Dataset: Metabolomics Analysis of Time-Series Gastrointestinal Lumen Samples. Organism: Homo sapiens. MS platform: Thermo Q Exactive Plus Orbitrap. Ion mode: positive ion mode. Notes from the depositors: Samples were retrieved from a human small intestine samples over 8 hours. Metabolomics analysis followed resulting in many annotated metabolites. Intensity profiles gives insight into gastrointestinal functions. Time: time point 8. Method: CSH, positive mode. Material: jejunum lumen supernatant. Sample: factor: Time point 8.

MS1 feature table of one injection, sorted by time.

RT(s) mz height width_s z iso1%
624 893.752 2.7e5 4 - -
624 914.821 2.4e5 4 1 58
624 676.867 2.2e5 11 - -
624 430.245 2.0e5 12 - -
624 970.883 1.9e5 4 - -
625 135.102 5.8e5 83 - -
625 281.268 1.7e5 5 - -
626 892.749 9.6e5 5 - -
626 886.790 8.2e5 5 1 82
626 214.036 6.7e5 6 - -
626 608.879 4.5e5 17 - -
626 865.730 5.2e5 10 - -
626 860.774 3.9e5 11 - -
626 702.866 1.7e5 5 - -
627 196.181 1.7e5 10 - -
628 225.210 4.2e5 18 - -
628 218.921 2.4e5 15 - -
628 422.884 2.3e5 10 - -
628 866.733 2.9e5 10 - -
628 861.777 2.4e5 9 1 42
628 130.162 2.2e5 26 - -
629 945.735 2.8e5 4 1 55
629 449.339 2.6e5 14 - -
629 195.187 1.8e5 2 - -
629 711.607 1.8e5 4 - -
629 712.610 1.6e5 2 - -
630 214.102 1.2e6 85 - -
630 472.904 5.3e5 17 - -
630 530.862 2.0e5 14 - -
630 929.761 1.0e6 4 1 67
630 924.806 6.8e5 5 - -
630 926.812 2.3e5 4 - -
631 671.577 5.5e5 3 1 54
631 952.837 2.0e5 3 1 57
632 827.713 4.6e5 3 1 44
632 925.810 4.6e5 5 - -
632 824.766 1.7e5 3 - -
632 214.034 8.2e5 7 - -
632 869.703 3.9e5 5 1 59
632 906.846 2.4e5 5 1 28
632 214.065 1.7e5 3 - -
633 214.106 5.3e5 16 - -
633 214.149 8.2e5 11 - -
633 822.758 7.5e5 4 1 58
633 283.276 3.7e5 206 1 17
633 666.621 3.6e5 3 1 42
633 279.160 3.6e5 86 1 18
633 369.353 3.3e5 5 - -
633 150.027 2.9e5 27 - -
634 131.163 1.1e6 12 - -
634 895.719 9.6e5 4 1 49
634 139.123 9.0e5 36 1 6
634 214.110 2.4e5 4 - -
634 214.068 2.1e5 4 - -
634 889.807 1.9e5 5 - -
635 882.756 3.7e5 7 - -
635 180.103 1.7e5 3 - -
635 888.804 3.5e5 5 - -
636 947.733 3.7e5 6 - -
637 218.693 1.4e6 4 2 17
637 901.291 9.1e5 4 1 60
637 218.700 8.9e5 4 2 18
637 218.944 7.8e5 5 - -
637 602.524 7.2e5 2 - -
637 575.506 7.0e5 2 - -
637 916.834 6.4e5 2 1 44
637 218.951 5.5e5 5 - -
637 905.825 5.4e5 8 - -
637 875.872 5.2e5 4 - -
637 875.693 4.2e5 4 - -
637 236.168 3.8e5 4 - -
637 875.257 2.2e5 4 - -
637 577.521 1.7e5 4 - -
637 901.704 1.0e6 5 - -
637 603.537 6.0e5 4 - -
637 915.822 5.9e5 6 - -
638 214.102 1.1e6 10 - -
639 942.848 1.1e6 5 1 47
639 901.321 1.1e6 2 1 42
639 973.748 1.1e6 5 1 63
639 914.820 8.5e5 5 - -
639 900.310 8.3e5 2 - -
639 926.820 8.3e5 6 - -
639 941.833 6.8e5 4 - -
639 604.540 3.6e5 3 - -
639 948.736 2.8e5 7 - -
639 242.717 2.4e5 4 - -
639 232.211 1.8e5 3 - -
639 1109.722 1.8e5 3 - -
639 242.723 1.7e5 4 - -
639 921.734 1.4e6 8 1 67
639 246.221 1.9e5 4 - -
639 383.365 4.6e5 11 - -
639 192.139 2.5e5 18 - -
640 480.397 6.4e5 71 - -
640 923.739 2.6e5 8 - -
641 178.135 1.8e5 6 - -
642 214.068 2.1e5 5 - -
642 258.099 3.0e5 69 - -
642 438.350 2.1e5 15 - -
